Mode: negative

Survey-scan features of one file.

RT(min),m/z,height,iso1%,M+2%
16.53,903.688,1.6e1,-,-
16.53,264.177,8.1e0,-,-
16.54,711.500,3.6e1,-,-
16.54,132.868,1.1e1,-,-
16.54,145.926,8.1e0,-,-
16.55,197.808,1.6e1,-,-
16.55,162.836,1.2e1,-,-
16.55,887.687,1.1e1,-,-
16.55,407.273,8.1e0,-,-
16.56,481.324,1.9e1,-,-
16.56,118.926,1.1e1,-,-
16.57,195.811,1.5e1,-,-
16.57,150.893,6.1e0,-,-
16.57,901.680,4.9e1,-,-
16.58,293.181,2.7e1,-,-
16.58,184.864,2.6e1,-,-
16.58,719.575,1.1e1,-,-
16.58,929.682,4.1e0,-,-
16.59,713.472,3.3e1,-,-
16.59,135.896,1.5e1,-,-
16.59,220.818,1.2e1,-,-
16.59,518.956,7.6e0,-,-
16.60,685.490,1.4e1,-,-
16.61,712.501,1.4e1,-,-
16.62,263.167,2.1e1,-,-
16.62,466.349,1.2e1,-,-
16.62,433.333,5.8e0,-,-
16.63,468.352,2.7e1,-,-
16.63,764.578,2.0e1,-,-
16.63,325.187,1.6e1,-,-
16.63,904.656,7.9e0,-,-
16.64,637.164,1.0e1,-,-
16.64,132.873,7.1e0,-,-
16.65,763.575,3.4e1,-,-
16.65,263.164,2.1e1,-,-
16.65,118.900,1.6e1,-,-
16.65,114.939,1.1e1,-,-
16.65,220.826,1.0e1,-,-
16.65,753.549,6.1e0,-,-
16.66,713.484,3.2e1,-,-
16.66,1002.265,1.2e1,-,-
16.66,887.690,1.2e1,-,-
16.68,901.672,3.4e1,-,-
16.68,160.920,8.1e0,-,-
16.68,925.231,3.4e1,-,-
16.68,709.577,1.5e1,-,-
16.68,1001.279,1.4e1,-,-
16.68,395.260,1.1e1,-,-
16.69,135.901,1.6e1,-,-
16.70,713.180,3.7e1,-,-
16.70,406.270,2.7e1,-,-
16.70,249.150,8.1e0,-,-
16.70,145.928,6.8e0,-,-
16.71,236.818,1.9e1,-,-
16.71,222.842,1.4e1,-,-
16.71,185.866,7.1e0,-,-
16.72,723.566,1.2e1,-,-
16.73,325.191,2.0e1,-,-
16.74,901.686,3.4e1,-,-
16.74,714.186,1.7e1,-,-
16.75,201.862,3.2e1,-,-
16.75,423.324,2.1e1,-,-
16.77,806.617,1.7e1,-,-
16.77,132.867,1.0e1,-,-
16.78,699.490,1.2e1,-,-
16.78,682.521,1.1e1,-,-
16.78,168.993,6.1e0,-,-
16.79,927.231,1.4e1,-,-
16.79,368.967,7.1e0,-,-
16.79,572.426,2.5e1,-,-
16.79,339.201,1.4e1,-,-
16.79,789.542,9.1e0,-,-
16.80,805.613,2.4e1,-,-
16.80,692.541,1.8e1,-,-
16.80,178.840,7.1e0,-,-
16.81,201.856,3.1e1,-,-
16.81,249.154,9.1e0,-,-
16.82,135.899,1.8e1,-,-
16.82,639.485,1.4e1,-,-
16.83,1001.278,1.0e1,-,-
16.84,691.531,4.2e1,-,-
16.84,759.599,9.1e0,-,-
16.85,926.225,2.9e1,-,-
16.85,495.328,2.0e1,-,-
16.85,481.329,2.3e1,-,-
16.85,527.399,1.7e1,-,-
16.85,714.200,1.6e1,-,-
16.85,222.840,9.1e0,-,-
16.85,805.198,9.1e0,-,-
16.86,198.863,1.9e1,-,-
16.86,125.928,1.7e1,-,-
16.86,102.932,1.3e1,-,-
16.87,465.338,3.6e1,-,-
16.87,406.269,2.4e1,-,-
16.87,667.513,2.3e1,-,-
16.87,486.276,8.1e0,-,-
16.88,763.586,3.0e1,-,-
16.88,692.529,2.2e1,-,-
16.88,473.275,1.2e1,-,-
16.88,466.350,1.0e1,-,-
16.88,718.959,8.6e0,-,-
16.88,694.543,7.1e0,-,-
16.89,807.652,8.1e0,-,-
16.90,439.350,2.1e1,-,-
16.90,759.616,1.2e1,-,-
16.90,637.163,8.1e0,-,-
16.90,144.924,4.3e1,-,-
16.90,764.569,2.4e1,-,-
16.91,452.333,3.1e1,-,-
16.91,132.907,1.3e1,-,-
16.92,465.332,3.3e1,-,-
16.92,815.589,8.1e0,-,-
16.93,805.628,2.5e1,-,-
16.94,145.923,8.1e0,-,-
16.95,723.552,1.4e1,-,-
16.95,710.556,1.1e1,-,-
16.96,763.567,4.0e1,-,-
16.96,903.675,8.1e0,-,-
16.96,132.992,7.3e0,-,-
16.97,695.534,2.2e1,-,-
16.97,120.895,8.1e0,-,-
16.98,236.814,1.2e1,-,-
16.98,459.326,1.1e1,-,-
16.99,145.925,8.1e0,-,-
16.99,443.322,5.8e0,-,-
17.00,299.259,1.0e1,-,-
17.01,692.538,1.7e1,-,-
17.01,695.553,1.8e1,-,-
17.02,263.162,2.4e1,-,-
17.02,714.544,8.1e0,-,-
17.03,925.237,3.6e1,-,-
17.03,806.617,2.1e1,-,-
17.04,572.425,2.1e1,-,-
17.04,859.585,1.1e1,-,-
17.04,183.855,6.1e0,-,-
17.05,118.902,2.9e1,-,-
17.05,701.496,1.2e1,-,-
17.06,585.353,3.0e1,-,-
17.06,184.868,2.1e1,-,-
17.06,927.231,9.1e0,-,-
17.07,452.419,4.7e1,-,-
17.07,406.278,3.3e1,-,-
17.07,236.818,2.9e1,-,-
17.07,569.434,9.1e0,-,-
17.07,125.929,2.0e1,-,-
17.07,729.533,5.1e0,-,-
17.08,202.858,1.7e1,-,-
17.08,114.934,1.3e1,-,-
17.08,160.919,1.3e1,-,-
17.09,698.513,3.8e1,-,-
17.09,713.176,3.2e1,-,-
17.09,713.485,1.6e1,-,-
17.09,139.943,7.1e0,-,-
17.10,293.178,1.6e1,-,-
17.10,541.434,1.4e1,-,-
17.10,486.289,1.1e1,-,-
17.11,915.720,7.8e0,-,-
17.11,1119.810,7.1e0,-,-
17.12,719.578,1.9e1,-,-
17.12,705.505,1.2e1,-,-
17.12,473.256,9.2e0,-,-
17.13,806.624,2.3e1,-,-
17.13,235.820,1.6e1,-,-
17.13,395.263,1.0e1,-,-
17.16,483.338,2.9e1,-,-
17.16,653.495,2.5e1,-,-
17.16,222.842,2.4e1,-,-
17.16,710.564,1.1e1,-,-
17.16,120.898,1.0e1,-,-
17.16,299.261,8.2e0,-,-
17.17,691.529,4.3e1,-,-
17.17,926.237,2.2e1,-,-
17.18,201.860,4.2e1,-,-
17.18,714.190,2.0e1,-,-
17.18,649.252,1.6e1,-,-
17.18,711.513,1.5e1,-,-
17.18,368.972,1.2e1,-,-
17.18,437.338,2.5e1,-,-
17.18,692.543,2.1e1,-,-
17.20,150.891,1.5e1,-,-
17.21,683.495,3.4e1,-,-
17.21,197.810,1.1e1,-,-
17.21,823.554,6.1e0,-,-
17.23,691.541,3.6e1,-,-
17.23,901.684,1.1e1,-,-
17.23,1119.787,9.3e0,-,-
17.23,918.670,8.5e0,-,-
17.23,793.471,5.1e0,-,-
17.23,218.824,3.9e1,-,-
17.23,713.188,3.2e1,-,-
17.23,695.546,1.4e1,-,-
17.23,125.936,1.1e1,-,-
17.24,467.340,2.8e1,-,-
17.24,235.821,1.4e1,-,-
17.24,349.236,1.3e1,-,-
17.25,697.501,4.4e1,-,-
17.25,683.514,3.3e1,-,-
17.25,325.187,3.2e1,-,-
17.25,132.916,1.8e1,-,-
17.25,725.550,1.0e1,-,-
17.26,485.294,3.4e1,-,-
17.27,176.844,6.1e0,-,-
17.28,700.494,2.2e1,-,-
17.28,198.864,1.5e1,-,-
17.28,837.461,9.9e0,-,-
17.28,715.161,7.1e0,-,-
17.29,765.590,1.8e1,-,-
17.29,125.927,1.5e1,-,-
17.29,197.863,9.1e0,-,-
17.29,1197.984,7.1e0,-,-
17.29,437.340,2.2e1,-,-
17.29,720.598,1.2e1,-,-
17.29,368.977,1.0e1,-,-
17.30,218.827,3.9e1,-,-
17.31,711.518,1.2e1,-,-
17.32,184.865,2.4e1,-,-
17.32,572.430,2.0e1,-,-
17.33,406.273,3.8e1,-,-
17.34,182.992,1.4e1,-,-
17.34,123.908,4.1e0,-,-
17.34,681.528,3.4e1,-,-
17.34,479.352,3.0e1,-,-
17.34,236.815,2.9e1,-,-
17.34,220.821,1.7e1,-,-
17.34,759.586,7.1e0,-,-
17.35,692.533,2.0e1,-,-
17.36,219.828,9.7e0,-,-
17.37,135.896,4.2e1,-,-
17.37,764.586,2.9e1,-,-
17.37,645.523,1.5e1,-,-
17.37,917.687,1.4e1,-,-
17.37,139.942,8.1e0,-,-
17.38,683.505,3.9e1,-,-
17.38,197.810,9.7e0,-,-
17.39,709.540,1.8e1,-,-
17.39,198.867,1.3e1,-,-
17.39,486.290,1.2e1,-,-
17.40,713.187,3.0e1,43,-
17.40,120.896,1.0e1,-,-
17.40,132.898,2.4e1,-,-
17.40,711.491,8.1e0,-,-
17.41,805.617,4.3e1,49,-
17.41,765.609,1.8e1,-,-
17.42,479.343,3.0e1,-,-
17.42,692.548,2.0e1,-,-
17.42,160.918,9.1e0,-,-
17.43,926.250,1.8e1,-,-
17.43,114.937,1.7e1,-,-
17.43,803.576,9.1e0,-,-
17.43,948.219,6.1e0,-,-
17.43,1338.016,6.1e0,-,-
17.44,137.895,1.4e1,-,-
17.44,918.681,1.1e1,-,-
17.44,473.286,1.0e1,-,-
17.44,1002.251,8.1e0,-,-
17.45,667.509,4.4e1,-,-
17.45,150.886,1.4e1,-,-
17.45,718.958,9.1e0,-,-
17.45,160.841,9.1e0,-,-
17.45,681.526,4.0e1,-,-
17.45,698.515,2.4e1,-,-
17.45,902.674,1.5e1,-,-
17.45,714.513,1.5e1,-,-
17.45,425.106,1.0e1,-,-
17.46,466.353,2.4e1,-,-
17.46,751.591,1.1e1,-,-
17.46,948.219,6.1e0,-,-
17.47,915.642,2.4e1,-,-
17.47,795.607,1.0e1,-,-
17.48,182.992,1.8e1,-,-
17.48,220.820,1.7e1,-,-
17.48,198.859,1.7e1,-,-
17.48,120.898,8.1e0,-,-
17.49,805.628,4.2e1,-,-
17.49,368.983,1.3e1,-,-
17.49,694.536,5.1e0,-,-
17.50,805.616,3.3e1,-,-
17.50,885.679,2.5e1,-,-
17.50,102.934,1.7e1,-,-
17.50,719.538,1.3e1,-,-
17.51,683.502,2.9e1,-,-
17.51,917.663,2.8e1,-,-
17.51,926.233,2.5e1,-,-
17.51,899.660,1.2e1,-,-
17.52,695.543,4.6e1,-,-
17.52,691.538,4.2e1,-,-
17.52,886.693,1.2e1,-,-
17.52,756.533,5.1e0,-,-
17.53,695.557,4.0e1,-,-
17.53,218.823,3.8e1,-,-
17.53,764.579,2.9e1,-,-
17.53,653.496,1.9e1,53,-
17.53,831.564,9.1e0,-,-
17.53,715.492,8.1e0,-,-
17.53,710.529,7.1e0,-,-
17.53,1339.018,6.1e0,-,-
17.54,887.667,2.7e1,-,-
17.54,132.903,2.0e1,-,-
17.54,195.818,1.0e1,-,-
17.54,277.147,9.1e0,-,-
17.55,915.651,3.8e1,-,-
17.55,118.899,2.6e1,-,-
17.55,645.530,1.5e1,-,-
17.55,150.892,1.2e1,-,-
17.55,312.834,1.0e1,-,-
17.56,218.828,3.7e1,-,-
17.56,885.672,2.5e1,-,-
17.56,901.670,1.9e1,-,-
17.56,184.868,1.8e1,-,-
17.56,572.446,1.7e1,-,-
17.56,339.205,2.2e1,-,-
17.56,397.331,1.5e1,-,-
17.57,481.328,4.4e1,40,-
17.57,696.549,2.4e1,-,-
17.57,125.934,1.6e1,-,-
17.57,714.188,1.5e1,-,-
17.57,939.690,6.4e0,-,-
17.58,102.931,1.4e1,-,-
17.58,368.978,1.0e1,-,-
17.58,921.400,4.1e0,-,-
17.59,225.803,4.1e1,-,-
17.59,312.733,2.5e1,-,-
17.60,178.842,1.1e1,-,-
17.61,714.520,7.7e0,-,-
17.61,221.801,4.2e1,-,-
17.61,759.616,1.9e1,-,-
17.62,692.534,2.5e1,-,-
17.62,717.557,1.8e1,-,-
17.62,160.920,1.2e1,-,-
17.63,473.268,2.4e1,-,-
17.64,529.425,3.9e1,-,-
17.64,915.670,2.8e1,-,-
17.64,926.238,1.2e1,-,-
17.65,723.564,2.1e1,-,-
17.65,293.178,1.4e1,-,-
17.67,451.340,4.4e1,-,-
17.67,683.498,3.2e1,-,-
17.67,925.241,2.0e1,-,-
17.67,467.323,2.3e1,-,-
17.67,681.509,1.6e1,-,-
17.67,871.662,1.5e1,-,-
17.68,102.933,1.4e1,-,-
17.69,763.585,4.7e1,-,-
17.69,806.637,2.2e1,-,-
17.69,102.957,1.2e1,-,-
17.69,693.532,1.1e1,-,-
17.70,135.898,3.0e1,-,-
17.70,132.927,1.5e1,-,-
17.70,139.946,1.3e1,-,-
17.70,861.612,8.1e0,-,-
17.72,669.504,3.1e1,-,-
17.72,118.905,2.4e1,-,-
17.72,613.421,2.3e1,-,-
17.72,735.441,2.0e1,-,-
17.72,700.512,1.8e1,-,-
17.72,225.793,1.0e1,-,-
17.73,168.987,6.1e0,-,-
17.74,466.329,1.3e1,-,-
17.74,141.924,9.1e0,-,-
17.75,613.427,3.9e1,-,-
17.75,683.512,3.2e1,-,-
17.75,184.869,1.0e1,-,-
17.76,451.327,3.5e1,-,-
17.76,473.254,1.3e1,-,-
17.76,139.943,1.3e1,-,-
17.77,805.619,3.4e1,-,-
17.77,917.658,1.2e1,-,-
17.77,293.179,8.5e0,-,-
17.78,201.853,2.5e1,-,-
17.78,486.298,1.8e1,-,-
17.78,926.241,1.4e1,-,-
17.83,388.783,4.7e1,-,-
17.85,129.874,3.2e1,-,-
17.86,157.865,3.8e1,-,-
17.89,122.895,2.9e1,-,-
17.90,159.861,3.3e1,-,-
17.90,358.724,3.0e1,-,-
17.90,142.946,1.6e1,-,-
17.90,688.553,1.5e1,-,-
17.91,124.892,2.5e1,-,-
17.91,742.535,2.2e1,-,-
17.92,255.834,3.4e1,-,-
17.92,425.690,2.3e1,-,-
17.92,230.868,1.8e1,-,-
17.92,732.541,1.6e1,-,-
17.92,107.908,1.5e1,-,-
17.93,134.869,3.4e1,-,-
17.93,138.906,3.2e1,-,-
17.93,146.889,2.1e1,-,-
17.93,624.596,1.1e1,-,-
17.94,658.635,3.9e1,-,-
17.94,135.902,2.9e1,-,-
17.94,675.615,2.2e1,-,-
17.94,677.598,2.1e1,-,-
17.94,665.612,1.7e1,-,-
17.94,525.697,4.9e1,-,-
17.94,560.678,4.8e1,-,-
17.94,252.832,3.7e1,-,-
17.94,103.922,3.6e1,-,-
17.94,644.602,3.2e1,-,-
